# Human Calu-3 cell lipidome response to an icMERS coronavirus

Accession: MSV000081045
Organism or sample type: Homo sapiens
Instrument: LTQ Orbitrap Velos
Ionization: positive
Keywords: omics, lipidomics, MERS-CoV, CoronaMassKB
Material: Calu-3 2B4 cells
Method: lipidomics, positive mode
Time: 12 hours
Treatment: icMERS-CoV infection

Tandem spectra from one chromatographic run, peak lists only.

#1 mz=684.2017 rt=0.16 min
m/z|интенсивность [%]
341.0177|100
359.0287|82
355.0702|76
429.0883|48
221.0845|46
225.0432|32
149.0449|27
285.0101|19
400.9849|17
281.0511|17

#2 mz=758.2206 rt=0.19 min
m/z|интенсивность [%]
281.0514|100
415.0367|74
299.0616|72
341.0178|70
355.0701|55
221.0844|49
149.0449|48
359.0289|48
429.0886|35
225.0428|26

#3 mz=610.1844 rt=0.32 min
m/z|интенсивность [%]
355.0705|100
221.0847|30
285.0106|18
281.0520|17
299.0622|16
400.9843|14
149.0447|14
266.9998|13
239.0954|10
415.0377|10

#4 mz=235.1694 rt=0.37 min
m/z|интенсивность [%]
217.0777|100
179.1115|38
174.9842|14
190.1106|13
189.0778|12
122.9786|10
193.1402|10
175.9020|10
207.2036|8
158.8395|8

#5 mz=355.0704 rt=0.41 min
m/z|интенсивность [%]
266.9552|100
337.2241|54
269.0754|36
309.3055|32
295.1978|27
338.9286|25
256.9581|21
329.0175|19
284.9168|19
261.7435|19

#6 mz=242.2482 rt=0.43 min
m/z|интенсивность [%]
242.2517|100
224.0441|31
198.0146|31
225.1787|27
102.0014|21
207.2032|15
200.0130|14
161.0213|13
184.8675|11
201.2153|11

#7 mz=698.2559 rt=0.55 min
m/z|интенсивность [%]
221.0844|100
225.0432|51
149.0450|48
281.0516|31
239.0945|31
295.1026|28
299.0631|17
207.0321|16
147.0655|11
369.1199|11

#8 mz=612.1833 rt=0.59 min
m/z|интенсивность [%]
357.1030|100
355.0983|53
356.0915|47
579.2714|10
281.0025|10
595.1213|10
479.7756|8
221.1737|8
556.5131|8
526.9760|8

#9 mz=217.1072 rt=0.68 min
m/z|интенсивность [%]
199.1031|100
154.9662|75
173.1203|67
83.0391|13
161.1409|10
199.8541|10
155.9981|10
176.0123|9
157.9745|8
129.1477|8

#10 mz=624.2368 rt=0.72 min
m/z|интенсивность [%]
607.0793|100
295.1352|73
369.1100|69
221.1129|63
443.0480|22
239.0096|17
207.0106|12
605.2877|8
580.9317|7
518.4103|6

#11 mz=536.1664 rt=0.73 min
m/z|интенсивность [%]
281.0516|100
299.0614|60
149.0452|42
326.9655|21
344.9790|20
415.0371|16
221.0843|13
147.0654|11
341.0159|8
425.2345|7

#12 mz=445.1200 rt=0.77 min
m/z|интенсивность [%]
429.0638|100
427.0133|22
427.8249|7
401.0074|5
386.9398|5
358.9161|5
436.9318|4
402.7807|4
359.8770|3
286.9855|3

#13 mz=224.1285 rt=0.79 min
m/z|интенсивность [%]
224.1283|100
165.0547|12
184.8889|11
166.9574|10
99.8821|1

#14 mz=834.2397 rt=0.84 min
m/z|интенсивность [%]
747.4865|100
357.1818|64
355.0833|54
356.0489|36
429.1592|22
649.5880|22
431.1349|18
817.1824|18
280.8518|18
298.9016|17

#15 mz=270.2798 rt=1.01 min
m/z|интенсивность [%]
253.2351|100
252.2724|93
235.1280|30
197.1661|24
128.9948|24
234.2563|23
181.1912|21
198.9759|21
185.1368|21
216.1132|19

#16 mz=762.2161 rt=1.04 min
m/z|интенсивность [%]
577.6536|100
431.1432|52
283.0698|52
505.1409|50
744.4920|48
506.2593|41
507.2188|32
432.3328|30
433.2308|29
282.1829|27

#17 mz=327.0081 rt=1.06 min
m/z|интенсивность [%]
250.9711|100
309.1883|15
175.0833|11
295.3151|9
285.1392|8
310.2102|6
267.1739|6
177.1484|5
269.7804|5
239.2577|5

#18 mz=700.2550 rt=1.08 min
m/z|интенсивность [%]
221.0590|100
297.1223|86
683.3685|81
369.1913|66
370.1978|65
222.2297|62
682.4671|57
371.1852|56
295.3200|55
223.0874|48

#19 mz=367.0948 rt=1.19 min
m/z|интенсивность [%]
308.9924|100
349.0977|66
340.1785|61
349.9559|20
307.0443|18
173.1135|14
320.6978|13
323.9497|12
339.2032|11
303.3592|10

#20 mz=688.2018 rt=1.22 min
m/z|интенсивность [%]
433.1926|100
431.2449|92
432.2379|75
429.0801|37
343.0630|36
430.1779|27
359.1738|26
355.1860|20
357.3342|18
626.3514|15

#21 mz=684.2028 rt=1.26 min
m/z|интенсивность [%]
341.0178|100
359.0287|72
355.0701|63
221.0844|42
429.0886|36
149.0450|28
225.0433|27
281.0512|16
239.0952|16
285.0097|16

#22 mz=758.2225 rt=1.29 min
m/z|интенсивность [%]
281.0514|100
299.0618|69
415.0372|68
355.0705|64
341.0179|60
359.0287|46
221.0845|44
149.0450|44
429.0887|33
225.0438|20

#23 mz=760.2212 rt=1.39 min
m/z|интенсивность [%]
505.1307|100
281.0185|71
283.0143|63
431.0639|47
503.1403|47
504.1943|42
299.0418|26
355.1481|18
281.9169|18
301.0883|12

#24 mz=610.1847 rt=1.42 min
m/z|интенсивность [%]
355.0700|100
221.0845|30
281.0515|21
285.0096|19
400.9851|14
149.0447|13
266.9985|13
299.0617|10
239.0953|9
415.0374|7

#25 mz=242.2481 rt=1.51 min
m/z|интенсивность [%]
225.1382|100
224.0587|55
195.9709|29
207.1884|17
214.1536|17
185.1538|15
215.1996|11
156.1309|11
169.1121|11
201.9046|10

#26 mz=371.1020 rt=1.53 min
m/z|интенсивность [%]
355.1397|100
259.1867|24
128.9990|9
283.2291|5
147.0356|5
241.1859|5
287.0064|4
353.2328|4
307.9112|3
177.0852|3

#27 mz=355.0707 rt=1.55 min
m/z|интенсивность [%]
267.1462|100
337.0399|68
319.2752|34
338.2265|32
285.0119|32
103.1039|26
257.0172|22
346.8301|20
295.1591|18
236.9928|16

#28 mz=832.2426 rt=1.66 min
m/z|интенсивность [%]
355.0826|100
281.0149|19
429.1685|17
503.1633|14
745.5678|12
299.1172|10
577.3388|9
285.0466|7
341.0408|5
814.8396|5

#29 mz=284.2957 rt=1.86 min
m/z|интенсивность [%]
284.2920|100
267.1267|70
249.2749|30
266.2144|15
243.0754|9
164.8993|8
212.2106|5
225.1017|5
242.1679|5
268.0702|4

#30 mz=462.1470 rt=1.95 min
m/z|интенсивность [%]
445.2605|100
444.4374|14
402.9877|13
419.0901|9
418.0878|8
155.1272|6
304.2754|5
345.3790|5
377.9195|5
303.2224|4

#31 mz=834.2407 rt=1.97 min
m/z|интенсивность [%]
747.7440|100
355.1693|39
357.1268|36
356.1201|32
816.7016|16
431.1329|16
649.7137|13
281.1265|13
579.2507|11
429.1575|10

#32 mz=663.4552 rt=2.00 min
m/z|интенсивность [%]
495.2649|100
551.3282|69
607.3888|26
465.2471|8
459.5203|7
585.8676|7
309.2979|7
188.9095|7
609.7354|7
102.0457|6

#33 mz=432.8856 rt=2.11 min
m/z|интенсивность [%]
320.9453|100
322.9796|90
319.1401|17
415.3969|16
275.1796|12
210.9698|9
389.1144|9
345.0677|8
387.3335|7
374.2105|6

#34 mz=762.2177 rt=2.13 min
m/z|интенсивность [%]
577.5961|100
282.9047|99
505.2864|88
506.1679|87
280.9823|72
281.9964|57
357.0291|35
301.0790|29
507.2817|29
433.2931|28

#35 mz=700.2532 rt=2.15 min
m/z|интенсивность [%]
370.0583|100
683.5512|84
295.1328|80
221.0883|68
445.2417|65
437.8495|61
296.1425|60
223.1011|58
682.7924|54
371.2740|50

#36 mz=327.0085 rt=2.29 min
m/z|интенсивность [%]
250.9427|100
309.2192|18
266.8313|9
174.9823|8
308.3434|6
310.2137|6
133.1581|5
169.0191|4
268.8107|4
177.1192|3

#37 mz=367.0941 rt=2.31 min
m/z|интенсивность [%]
309.0486|100
349.2497|42
340.1633|37
322.1376|16
306.8788|12
325.9775|11
350.2734|8
128.9407|7
279.1692|7
293.0174|7

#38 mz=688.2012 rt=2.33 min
m/z|интенсивность [%]
431.1819|100
432.0899|50
433.1532|42
430.1391|36
429.1341|18
342.9702|17
359.1148|15
358.1187|15
357.1792|14
447.3242|12

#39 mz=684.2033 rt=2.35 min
m/z|интенсивность [%]
341.0180|100
359.0288|78
355.0705|65
221.0845|47
429.0890|39
149.0450|32
225.0431|23
285.0094|19
400.9854|18
281.0515|15

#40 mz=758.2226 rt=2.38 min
m/z|интенсивность [%]
281.0515|100
299.0622|68
341.0184|68
149.0452|66
415.0373|50
359.0292|50
221.0846|49
355.0703|42
225.0438|22
147.0657|19

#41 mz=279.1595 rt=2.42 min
m/z|интенсивность [%]
205.0909|100
149.0822|31
261.2129|25
167.0921|12
262.2918|10
243.2576|9
237.0738|5
81.0663|5
223.1492|4
117.1129|4

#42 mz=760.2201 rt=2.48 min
m/z|интенсивность [%]
505.1638|100
281.0136|96
431.1529|56
429.0636|51
282.0763|40
503.1522|38
283.0574|35
504.1440|35
430.1832|28
355.0059|20

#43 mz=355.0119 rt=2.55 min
m/z|интенсивность [%]
337.0886|100
309.1226|78
295.0801|25
267.0439|23
337.9575|16
293.0907|15
310.0407|13
311.0927|8
327.2091|8
239.0637|8

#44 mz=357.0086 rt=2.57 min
m/z|интенсивность [%]
339.1636|100
311.0526|54
348.6724|54
340.0990|26
295.1129|22
313.1472|21
297.0850|17
269.0952|10
342.3534|9
329.2169|8

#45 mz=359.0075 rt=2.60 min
m/z|интенсивность [%]
341.1023|100
313.1464|32
342.1903|25
297.0743|24
349.9352|18
324.1013|15
299.0526|11
350.7806|11
213.1452|9
352.8020|8

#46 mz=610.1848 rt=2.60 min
m/z|интенсивность [%]
355.0704|100
285.0098|74
221.0847|63
281.0518|50
266.9995|48
149.0450|43
299.0629|31
400.9861|31
239.0946|16
415.0369|10

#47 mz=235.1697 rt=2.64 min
m/z|интенсивность [%]
217.0544|100
207.0633|13
189.0282|12
179.1015|11
218.0116|7
175.1857|5
147.0808|5
103.0512|5
191.0375|4
199.1086|4

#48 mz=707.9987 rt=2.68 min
m/z|интенсивность [%]
690.1941|100
691.3934|79
673.4655|67
672.5003|48
699.2939|34
663.4381|30
689.4855|29
621.8679|27
669.9392|25
428.5079|24

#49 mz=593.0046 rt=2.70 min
m/z|интенсивность [%]
575.3318|100
576.2926|45
574.3466|32
584.0903|25
513.2625|22
557.5724|14
553.5808|13
529.4152|11
547.2822|11
581.8351|7

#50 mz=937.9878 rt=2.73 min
m/z|интенсивность [%]
920.6567|100
929.0458|33
919.8275|29
902.4833|26
921.7102|20
671.3983|18
659.4496|17
807.7077|16
498.3486|16
903.5402|16

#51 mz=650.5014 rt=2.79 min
m/z|интенсивность [%]
642.1441|100
633.5432|50
632.4824|20
615.5386|7
605.5872|5
587.4592|3
643.0725|3
597.6287|2
639.1400|2

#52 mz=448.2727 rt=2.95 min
m/z|интенсивность [%]
431.2936|100
430.2874|68
403.3083|39
393.1602|36
385.3042|31
437.3674|12
432.2260|11
413.2977|10
291.1728|10
367.3105|9

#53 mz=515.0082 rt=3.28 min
m/z|интенсивность [%]
186.9957|100
268.9988|51
104.9922|31

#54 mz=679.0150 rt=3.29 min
m/z|интенсивность [%]
268.9988|100
186.9957|47
104.9921|11

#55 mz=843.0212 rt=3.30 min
m/z|интенсивность [%]
679.1008|100
761.0197|39
515.0673|24
597.0762|6
677.9329|6

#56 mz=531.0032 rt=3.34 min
m/z|интенсивность [%]
226.9881|100
268.9987|27
186.9955|26
144.9849|22
241.0038|15
104.9922|10
306.8518|8
448.7827|6
159.0007|4

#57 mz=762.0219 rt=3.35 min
m/z|интенсивность [%]
681.0450|100
598.1863|99
680.1729|65
597.2670|38
704.0208|20
724.5064|19
733.2000|16
599.1118|15
732.2308|15
506.3835|14

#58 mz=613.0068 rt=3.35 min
m/z|интенсивность [%]
226.9881|100
186.9955|41
268.9992|41
448.7835|30
144.9851|18
241.0043|13
104.9923|10
306.8515|10
514.9717|4
97.9922|4

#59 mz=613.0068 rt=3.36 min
m/z|интенсивность [%]
555.0397|100
568.9956|54
530.9586|15
553.8835|5
584.1183|3
449.0639|3
575.0176|2
537.1837|2
583.3679|2

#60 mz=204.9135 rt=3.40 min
m/z|интенсивность [%]
164.9206|100
204.9132|21

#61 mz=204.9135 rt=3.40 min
m/z|интенсивность [%]
164.9495|100
187.1202|81
149.0511|33
173.0275|31
186.0741|22
162.1348|22
160.9300|20
121.0062|14
145.0156|14
163.1705|9

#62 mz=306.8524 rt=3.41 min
m/z|интенсивность [%]
164.9207|100
306.8521|29

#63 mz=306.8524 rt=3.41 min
m/z|интенсивность [%]
289.1349|100
288.1064|54
215.1461|23
248.7198|18
262.1175|13
275.1690|12
142.9552|11
225.1666|10
263.1243|10
245.1519|9

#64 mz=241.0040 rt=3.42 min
m/z|интенсивность [%]
209.0898|100
216.8637|25
101.1124|23
184.8681|19
117.0253|17
190.8229|17

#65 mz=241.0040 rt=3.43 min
m/z|интенсивность [%]
226.9692|100
223.1199|79
133.0075|37
209.1685|34
196.0711|26
158.9728|25
135.1040|24
224.2701|22
134.0795|21
205.1898|17

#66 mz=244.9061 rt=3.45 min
m/z|интенсивность [%]
227.1133|100
204.8467|33
172.0361|32
228.1566|28
200.2235|21
171.0221|17
169.9808|17
173.1826|17
186.0261|16
184.9634|15

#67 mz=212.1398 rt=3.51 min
m/z|интенсивность [%]
194.1091|100
195.1009|41
149.9890|10
87.9563|9
142.0501|7
153.1065|7
184.1729|6
185.1342|6
176.1698|4
166.1470|4

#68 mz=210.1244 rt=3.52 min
m/z|интенсивность [%]
210.1231|100
192.1132|41
140.0707|7
106.0862|6
118.0863|1

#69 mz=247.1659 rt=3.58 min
m/z|интенсивность [%]
229.0344|100
191.1527|51
165.0231|47
177.2267|42
201.1343|39
135.0335|34
151.1508|30
204.1954|23
156.1464|22
95.0011|22

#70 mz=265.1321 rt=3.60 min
m/z|интенсивность [%]
247.2023|100
135.1271|15
177.1283|8
137.1470|8
207.2320|8
123.0825|6
209.2558|5
81.0602|5
165.1724|5
248.2823|5

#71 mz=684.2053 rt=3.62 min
m/z|интенсивность [%]
341.0179|100
359.0290|70
355.0704|68
221.0845|52
429.0887|42
149.0450|28
225.0434|26
285.0095|18
400.9850|17
281.0517|17

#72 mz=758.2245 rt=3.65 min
m/z|интенсивность [%]
281.0513|100
341.0180|71
299.0620|66
149.0449|58
415.0370|54
359.0291|52
221.0845|51
355.0696|51
225.0426|27
239.0952|15

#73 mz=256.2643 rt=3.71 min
m/z|интенсивность [%]
239.1437|100
238.1582|19
197.2460|10
166.1703|8
223.2069|7
240.2019|6
174.1099|6
224.0304|6
181.1785|5
141.1460|5

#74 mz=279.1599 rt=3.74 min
m/z|интенсивность [%]
149.0239|100

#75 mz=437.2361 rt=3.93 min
m/z|интенсивность [%]
428.5051|100
429.3861|15
419.3153|13
420.2720|12
393.2084|7
414.0381|5
361.0167|5
404.9987|5
406.2215|5
362.3307|4

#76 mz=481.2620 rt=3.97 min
m/z|интенсивность [%]
473.3714|100
463.3658|52
464.2723|49
448.8633|31
421.2203|30
399.3295|30
457.9730|22
459.6557|18
436.9477|16
382.8318|13

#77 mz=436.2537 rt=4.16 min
m/z|интенсивность [%]
419.2661|100
418.2941|29
391.2620|19
427.7274|14
401.3444|12
428.7022|10
347.2223|7
361.2277|7
363.1496|6
221.2560|5

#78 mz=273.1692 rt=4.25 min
m/z|интенсивность [%]
273.1675|100
183.1017|17
111.0440|12
129.0547|12
201.1124|5
101.0595|3
147.0654|2
255.1592|1

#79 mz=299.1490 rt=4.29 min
m/z|интенсивность [%]
198.9956|100
282.2153|25
281.1590|17
253.1811|6
211.0833|5
101.0824|3
143.0033|3
225.1270|3
267.1653|2
241.1461|2

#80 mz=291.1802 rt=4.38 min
m/z|интенсивность [%]
273.1315|100
146.9823|79
274.2161|61
219.0718|47
249.1959|21
256.1876|16
197.0252|12
231.0542|12
275.2730|10
245.2083|10

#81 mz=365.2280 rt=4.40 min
m/z|интенсивность [%]
174.1034|100
347.2411|23
348.2950|8
319.2314|8
156.1190|5
137.0472|4
333.2936|4
334.2359|4
349.1634|4
307.2150|3

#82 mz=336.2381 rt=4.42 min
m/z|интенсивность [%]
291.1660|100
273.1701|27
336.2395|23
318.3097|10
319.2159|8
219.2297|5
147.1037|3
278.3120|3
263.3172|3

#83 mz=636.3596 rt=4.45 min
m/z|интенсивность [%]
619.4276|100
601.4404|77
618.3752|18
600.7395|10
473.3080|8
628.2656|7
310.3086|6
551.2515|6
397.3207|6
322.1859|6

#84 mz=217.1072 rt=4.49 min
m/z|интенсивность [%]
199.0627|100
173.0171|88
154.9972|85
111.0202|10
129.0186|7
200.0326|3
189.1594|3

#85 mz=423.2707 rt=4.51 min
m/z|интенсивность [%]
405.2638|100
406.3143|24
302.1948|19
258.2141|18
415.3996|8
414.7077|7
349.0984|7
365.3564|6
347.2782|6
323.2489|6

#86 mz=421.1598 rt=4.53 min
m/z|интенсивность [%]
347.1592|100
348.1878|13
403.3257|11
292.1373|9
291.2021|6
404.2697|2
376.2548|2
212.2106|2
235.0630|2

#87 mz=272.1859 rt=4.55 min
m/z|интенсивность [%]
254.1823|100
255.0824|36
201.1107|11
183.0468|5
227.1941|3
226.1767|3

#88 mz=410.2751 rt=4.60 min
m/z|интенсивность [%]
392.2778|100
375.1601|42
393.1976|39
401.6824|30
295.1730|29
347.1839|26
123.0243|24
329.2526|16
96.9827|14
141.0892|14

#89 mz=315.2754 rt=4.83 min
m/z|интенсивность [%]
257.2997|100
297.2687|91
102.1202|30
269.2523|26
298.2033|22
287.2033|10
123.1243|9
283.2735|9
259.1387|8
255.1572|8

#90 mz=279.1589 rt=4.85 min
m/z|интенсивность [%]
261.1934|100
204.9622|91
148.9990|31
243.2286|22
233.1249|16
221.1460|14
193.0859|11
211.1218|11
262.2680|9
219.1513|9

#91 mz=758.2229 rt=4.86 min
m/z|интенсивность [%]
281.0513|100
149.0449|71
299.0621|65
341.0179|64
221.0845|52
225.0433|44
359.0288|39
147.0657|27
355.0702|24
344.9761|23

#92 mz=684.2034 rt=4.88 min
m/z|интенсивность [%]
341.0178|100
359.0287|71
355.0702|70
221.0845|46
429.0889|39
149.0449|25
225.0436|23
285.0105|19
281.0517|18
400.9844|16

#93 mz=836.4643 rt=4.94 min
m/z|интенсивность [%]
801.4385|100
729.4472|91
819.5364|82
747.4280|55
818.8680|22
651.6495|16
601.3715|13
529.3879|12
401.1918|8
728.5995|7

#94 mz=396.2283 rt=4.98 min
m/z|интенсивность [%]
379.2563|100
378.4205|20
210.1090|10
211.0905|10
209.0815|7
351.3377|5
333.3004|2
192.2207|2

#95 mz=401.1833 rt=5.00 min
m/z|интенсивность [%]
383.3316|100
201.1255|82
329.1790|75
327.1804|33
313.2673|32
255.1436|30
355.2399|23
365.2665|20
253.2092|17
384.3386|15

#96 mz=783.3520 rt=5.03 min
m/z|интенсивность [%]
765.4827|100
734.9798|99
721.1356|95
747.4619|94
774.5673|76
653.5098|74
683.0071|70
691.8700|67
702.8773|51
723.7686|43

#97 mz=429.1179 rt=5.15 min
m/z|интенсивность [%]
385.1244|100
341.0007|53
318.9793|34
411.3146|17
386.1729|15
412.3036|12
311.2142|11
371.3628|11
384.2068|7
410.3166|7

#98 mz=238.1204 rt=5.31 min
m/z|интенсивность [%]
156.1384|100
238.1208|46
180.0787|16
98.0962|14
221.1534|3

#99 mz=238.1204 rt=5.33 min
m/z|интенсивность [%]
156.0611|100
179.9872|20
221.1200|18
220.1904|9

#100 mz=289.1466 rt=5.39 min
m/z|интенсивность [%]
231.1475|100
271.1970|96
243.1808|57
273.3159|22
272.2789|18
261.1423|16
175.1383|15
207.1238|13
247.1847|10
177.1671|10

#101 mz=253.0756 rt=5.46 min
m/z|интенсивность [%]
235.0749|100
217.1208|15
195.1293|12
207.2187|10
123.0402|9
193.0948|8
211.1759|8
197.0534|7
177.1792|7
175.1192|5

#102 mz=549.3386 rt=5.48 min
m/z|интенсивность [%]
531.4101|100
541.0355|90
532.3591|57
505.2245|36
540.3241|32
473.3262|31
514.4882|31
509.4977|28
441.2728|24
399.7587|23

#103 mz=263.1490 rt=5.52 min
m/z|интенсивность [%]
245.1595|100
73.0228|89
173.0302|78
246.1135|13
203.1265|13
164.9601|13
205.0578|12
217.1472|11
191.1443|11
227.2245|11

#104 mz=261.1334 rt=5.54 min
m/z|интенсивность [%]
149.0599|100
233.1540|93
243.1376|68
219.1743|37
243.1751|32
219.1009|25
217.1229|18
229.2105|17
194.9202|15
101.0681|15

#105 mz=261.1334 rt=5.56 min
m/z|интенсивность [%]
189.0629|100
243.1372|64
73.0141|63
233.1881|12
201.1580|11
219.1310|10
215.1866|9
244.1060|8
149.1945|7
229.0921|7

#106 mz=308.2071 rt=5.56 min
m/z|интенсивность [%]
291.1956|100
101.0595|56
273.1857|36
193.1227|25
290.2086|20
263.1996|13
290.1779|12
140.9983|9
144.8813|9
236.0327|8

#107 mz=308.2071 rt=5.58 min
m/z|интенсивность [%]
263.0560|100
291.1337|69
290.1796|38
273.0716|6
101.0688|4
170.0533|4
198.1268|3
173.1208|3
250.1271|2
210.1682|2

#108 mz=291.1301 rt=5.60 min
m/z|интенсивность [%]
273.1419|100
274.1717|50
209.0878|25
245.2469|14
255.2149|13
233.1606|10
256.1071|10
165.1782|9
171.1604|7
249.1951|7

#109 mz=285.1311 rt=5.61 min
m/z|интенсивность [%]
285.1311|100
213.0738|13
164.9206|3
160.9766|1
222.9692|1
124.9995|1
98.9841|1
240.1975|1

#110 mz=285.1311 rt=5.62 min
m/z|интенсивность [%]
267.1543|100
213.0734|44
239.1611|21
249.2457|15
253.1779|10
243.2949|9
229.0994|7
197.1310|7
231.1474|7
241.1811|6

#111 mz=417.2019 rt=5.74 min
m/z|интенсивность [%]
209.0062|100
399.2175|48
408.7948|26
207.1046|25
372.3441|17
135.0448|15
341.3689|14
255.2346|13
409.4481|13
250.1381|13

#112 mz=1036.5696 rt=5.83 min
m/z|интенсивность [%]
1001.6082|100
929.4915|81
1019.5967|40
801.5905|22
947.5421|20
601.4485|17
729.5131|13
529.2866|9
819.5504|7
401.3361|5

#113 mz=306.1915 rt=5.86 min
m/z|интенсивность [%]
289.1798|100
164.9209|48
271.1695|21
234.1580|13
121.0295|11
289.2176|11
288.1942|11
170.1158|9
147.1637|7
193.2073|7

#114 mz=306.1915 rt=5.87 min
m/z|интенсивность [%]
261.1082|100
289.2573|28
288.2062|22
170.1419|5
271.2142|4
246.1989|3

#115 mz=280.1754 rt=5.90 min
m/z|интенсивность [%]
263.2643|100
262.2286|21
149.0070|7
244.1877|5
179.1805|5
234.2664|4
222.1204|3
248.2350|3
170.1467|3
175.1092|2

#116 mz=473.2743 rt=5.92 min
m/z|интенсивность [%]
401.2119|100
273.1255|47
201.0205|41
255.0895|39
455.2614|36
327.1906|9
183.0231|5
329.1581|3
128.9300|2

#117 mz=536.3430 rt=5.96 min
m/z|интенсивность [%]
473.3147|100
401.2683|19
419.2201|12
491.2912|11
273.1627|11
329.1305|8
347.1684|7
519.2074|5

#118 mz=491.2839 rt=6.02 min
m/z|интенсивность [%]
392.1974|100
455.3170|94
473.3501|57
474.3689|46
456.2836|31
371.1198|29
292.3514|28
419.2190|20
401.2572|19
428.4705|18
